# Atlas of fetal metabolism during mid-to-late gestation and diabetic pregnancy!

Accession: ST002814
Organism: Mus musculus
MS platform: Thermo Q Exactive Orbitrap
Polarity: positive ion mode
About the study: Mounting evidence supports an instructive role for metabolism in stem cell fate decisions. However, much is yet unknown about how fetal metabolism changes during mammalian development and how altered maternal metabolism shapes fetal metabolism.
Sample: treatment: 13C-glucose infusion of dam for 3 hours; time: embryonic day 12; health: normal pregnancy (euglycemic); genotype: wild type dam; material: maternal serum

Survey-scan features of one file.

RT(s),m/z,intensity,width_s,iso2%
1544,194.153,4.8e3,39,-
1544,280.153,3.5e3,64,-
1548,228.267,7.6e3,67,-
1548,139.075,4.2e3,174,-
1548,468.387,4.0e3,99,-
1548,167.081,4.0e3,92,-
1555,171.087,1.1e4,63,-
1555,201.148,4.0e3,171,-
1555,139.086,3.9e3,49,-
1555,224.091,3.9e3,35,-
1555,215.138,3.8e3,35,-
1555,241.215,3.6e3,156,-
1558,239.128,6.2e3,219,-
1558,239.236,5.0e3,85,-
1558,185.091,4.6e3,164,-
1558,284.284,4.4e3,171,-
1558,215.101,4.2e3,42,-
1558,225.183,4.0e3,84,-
1558,380.335,3.8e3,135,-
1558,140.070,3.8e3,35,-
1558,265.165,3.6e3,42,-
1562,341.216,5.6e3,137,-
1562,243.194,4.1e3,181,-
1562,89.071,3.6e3,46,-
1565,212.178,2.4e4,60,-
1565,171.090,7.5e3,24,-
1565,171.120,6.6e3,59,-
1565,231.050,4.2e3,38,-
1565,155.081,3.8e3,67,-
1565,319.165,3.6e3,31,-
1569,91.054,6.3e3,137,-
1569,193.143,5.4e3,268,-
1569,214.252,5.3e3,77,-
1569,219.195,4.3e3,88,-
1569,538.010,4.2e3,87,-
1569,321.912,3.9e3,21,-
1569,460.032,3.9e3,35,-
1572,141.065,4.3e3,117,-
1572,209.059,4.1e3,53,-
1572,223.168,4.0e3,198,-
1572,147.101,3.9e3,49,-
1576,138.054,3.7e3,35,-
1579,212.013,3.0e4,28,-
1579,212.080,1.1e4,49,-
1579,171.053,8.4e3,81,-
1579,200.236,7.9e3,80,-
1579,327.076,5.7e3,63,-
1579,500.887,3.5e3,21,-
1583,212.058,2.7e4,35,-
1583,214.216,6.3e3,45,-
1583,129.091,3.8e3,70,-
1583,468.387,3.6e3,42,-
1586,158.190,3.6e4,67,-
1586,213.195,6.4e3,95,-
1586,138.091,3.9e3,102,-
1586,264.252,3.8e3,28,-
1590,174.185,6.0e3,49,-
1590,170.081,3.8e3,14,-
1593,192.138,4.3e3,134,-
1593,231.158,3.5e3,17,-
1597,212.127,3.5e4,70,-
1597,186.221,3.3e4,145,-
1597,212.064,1.3e4,17,-
1600,212.117,8.0e3,28,-
1600,117.091,4.2e3,170,-
1604,212.115,6.6e3,88,-
1607,187.224,4.8e3,67,-
1607,204.086,3.7e3,25,-
1611,212.130,2.5e4,32,-
1611,171.054,7.8e3,49,-
1611,240.135,4.2e3,56,-
1611,152.070,4.0e3,66,-
1611,110.060,4.0e3,42,-
1614,212.173,2.3e4,18,-
1618,212.135,1.1e4,63,-
1618,161.117,4.5e3,219,-
1618,199.132,4.0e3,35,-
1618,150.120,3.8e3,39,-
1618,194.128,3.8e3,32,-
1621,137.024,4.3e3,42,-
1621,155.142,3.7e3,35,-
1621,265.165,3.7e3,52,-
1628,319.165,4.7e3,28,-
1628,171.124,4.0e3,84,-
1632,212.061,3.8e4,49,-
1632,460.033,3.9e3,42,-
1635,212.127,3.7e4,21,-
1639,268.153,3.8e3,53,-
1646,212.051,9.5e3,49,-
1646,208.162,3.7e3,24,-
1649,212.073,9.5e3,17,-
1649,216.231,4.4e3,38,-
1649,174.075,3.6e3,14,-
1649,138.091,3.5e3,63,-
1656,171.088,1.1e4,70,-
1656,228.006,4.1e3,28,-
1656,167.081,3.8e3,84,-
1667,278.083,4.6e3,63,-
1667,241.215,4.3e3,24,-
1670,212.014,3.5e4,17,-
